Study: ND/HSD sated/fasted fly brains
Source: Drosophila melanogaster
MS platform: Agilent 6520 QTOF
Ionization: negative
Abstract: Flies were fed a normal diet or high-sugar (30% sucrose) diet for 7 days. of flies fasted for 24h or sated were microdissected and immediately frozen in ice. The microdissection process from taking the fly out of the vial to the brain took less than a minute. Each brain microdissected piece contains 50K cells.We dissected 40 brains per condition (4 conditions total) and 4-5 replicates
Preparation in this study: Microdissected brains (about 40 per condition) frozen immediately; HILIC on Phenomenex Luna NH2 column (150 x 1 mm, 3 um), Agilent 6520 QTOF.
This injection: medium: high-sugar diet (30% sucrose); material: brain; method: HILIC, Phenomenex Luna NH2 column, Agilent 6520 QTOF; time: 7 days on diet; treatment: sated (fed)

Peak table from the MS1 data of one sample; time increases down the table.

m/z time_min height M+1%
294.886 32.97 7.1e2 -
500.836 32.99 8.4e2 -
710.467 33.01 8.1e2 77
370.866 33.02 8.6e2 -
358.880 33.04 9.5e2 -
287.910 33.04 8.6e2 -
288.910 33.06 1.5e3 -
233.923 33.09 1.4e3 -
194.942 33.12 1.2e3 -
259.920 33.27 8.2e2 -
293.890 33.31 7.5e2 -
440.872 33.32 1.2e3 -
458.829 33.32 7.2e2 -
227.203 33.34 8.2e2 -
330.913 33.34 7.1e2 -
205.158 33.34 6.9e2 -
414.873 33.36 1.9e3 -
233.044 33.36 1.1e3 -
356.994 33.36 1.1e3 -
364.889 33.37 7.4e2 -
176.046 33.39 1.9e3 -
186.974 33.39 1.0e3 -
536.805 33.39 9.2e2 -
723.479 33.39 7.5e2 -
152.933 33.39 7.3e2 -
155.947 33.41 2.3e3 -
194.938 33.41 1.8e3 -
285.099 33.41 1.6e3 -
150.937 33.41 1.2e3 -
257.926 33.41 1.1e3 -
199.170 33.41 1.0e3 -
214.913 33.41 9.7e2 -
121.030 33.41 9.7e2 -
209.068 33.41 7.9e2 -
173.957 33.42 2.5e3 -
283.264 33.42 1.3e3 -
138.938 33.42 7.7e2 -
518.849 33.46 1.5e3 -
98.953 33.46 6.8e2 -
395.868 33.47 2.3e3 -
